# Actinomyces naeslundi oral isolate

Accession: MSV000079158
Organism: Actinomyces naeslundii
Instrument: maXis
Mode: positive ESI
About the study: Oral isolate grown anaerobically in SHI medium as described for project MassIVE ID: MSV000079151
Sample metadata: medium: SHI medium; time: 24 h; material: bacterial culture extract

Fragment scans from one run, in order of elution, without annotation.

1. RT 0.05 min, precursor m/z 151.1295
mz = [94.0591,101.9524,104.0226,108.0805,108.9430,111.0092,115.0590,117.0680,120.0779,121.0747,123.1000,132.0027,132.0818,134.0938,134.9422,135.1036,136.1077,136.9125,151.1286]
intensity = [73,63,89,78,62,62,71,60,93,66,63,115,166,667,61,1000,242,31,221]

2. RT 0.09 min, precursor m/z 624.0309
mz = [125.9895,267.9458,269.9382,311.9454,331.9543,333.9500,352.9438,353.9575,391.9756,393.9688,413.9758,415.9724,455.9858,457.9833,475.9917,477.9869,540.0046,541.0078,558.0134,559.0179,622.0291,624.0356]
intensity = [12,12,20,12,33,14,14,12,16,21,34,28,35,17,39,63,114,19,43,13,1000,25]

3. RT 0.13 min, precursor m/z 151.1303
mz = [90.9733,91.0548,94.0648,104.0530,106.0049,106.0605,107.0700,108.0784,115.0504,118.0651,120.0792,128.0170,132.0027,134.0952,135.1034,136.0753,136.1083,137.1115,139.0562,148.1079,149.1159,151.1292]
intensity = [33,21,24,17,18,18,17,20,17,21,148,34,43,339,1000,17,148,17,23,23,19,141]

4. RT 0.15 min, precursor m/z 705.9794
mz = [393.0120,418.9291,430.1359,448.9865,456.8602,470.8936,523.0466,545.9266,558.9163,559.7871,568.0056,602.0403,622.0359,635.4376,643.6060,643.9191,644.0127,645.0170,647.0281,660.0738,689.9849,705.9866]
intensity = [98,118,122,89,98,91,111,111,156,113,113,153,131,135,129,193,1000,207,100,131,91,202]

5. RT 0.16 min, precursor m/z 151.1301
mz = [93.0695,100.9560,104.0469,107.0731,108.0784,110.9740,118.0649,119.0726,120.0792,121.0841,122.0223,122.1390,132.0842,134.0054,134.0958,134.1276,135.1039,136.0753,136.1059,138.0867,148.1052,151.1291]
intensity = [22,18,18,18,24,19,17,19,116,34,26,22,17,23,366,22,1000,25,181,23,27,159]

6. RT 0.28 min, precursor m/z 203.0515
mz = [94.0571,124.9306,132.9454,142.9433,144.9158,156.9804,164.9302,166.0573,179.9841,182.0029,184.9683,186.9658,188.0941,203.0524]
intensity = [68,88,75,101,79,93,232,46,45,89,73,73,84,1000]

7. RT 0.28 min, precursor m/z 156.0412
mz = [96.9198,110.0710,111.0553,112.0519,113.0588,125.0752,156.0417]
intensity = [49,124,78,148,77,71,1000]

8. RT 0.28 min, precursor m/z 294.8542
mz = [112.8975,114.8903,115.0368,164.9292,170.8540,174.8958,175.1188,176.8922,180.9040,196.8760,198.8687,203.0514,204.0565,205.0584,236.9957,248.8912,256.8854,261.0489,276.0996,276.8448,278.8445,293.0863]
intensity = [47,55,55,64,60,396,48,90,139,1000,265,360,67,49,48,49,68,63,49,83,48,48]

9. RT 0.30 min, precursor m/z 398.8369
mz = [143.0792,158.9207,177.9924,180.9015,180.9715,198.9873,203.0517,216.8776,217.0361,218.8722,218.9935,219.0250,236.0835,240.9212,244.8946,262.9058,278.8797,290.1294,300.8611,301.0117,302.8442,319.0241]
intensity = [123,168,112,1000,144,134,119,159,132,114,128,606,112,114,128,139,148,139,462,116,191,114]

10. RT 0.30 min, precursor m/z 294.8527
mz = [98.9841,112.8959,115.0367,116.0687,118.9184,136.9274,140.0695,154.0813,157.0726,174.8952,176.9001,182.9868,196.1040,196.8762,197.1059,202.1249,203.0531,204.0550,225.0803,252.9193,274.9961,278.1171]
intensity = [65,63,185,135,69,144,68,69,92,217,76,87,68,459,140,78,1000,132,84,68,78,64]

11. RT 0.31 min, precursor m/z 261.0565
mz = [80.9683,98.9854,104.1078,104.9971,127.0387,136.9285,143.0316,145.0491,160.9221,164.9282,174.0450,181.0670,184.0707,197.0025,198.1102,201.0399,229.0286,243.0436,244.8944,246.0980,254.9496,261.0586]
intensity = [105,372,111,100,324,223,98,116,111,421,126,105,118,102,98,104,454,305,191,109,179,1000]

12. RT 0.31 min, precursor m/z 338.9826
mz = [69.9126,116.0698,142.0265,142.0455,142.9468,144.9517,148.0591,156.0814,158.9196,159.0266,159.0768,160.9165,180.9090,198.9880,200.0394,203.0514,204.0621,229.9438,239.0682,297.0552,303.1125,306.1206]
intensity = [86,81,86,78,713,77,82,75,1000,155,90,123,73,83,78,131,97,89,81,91,93,136]
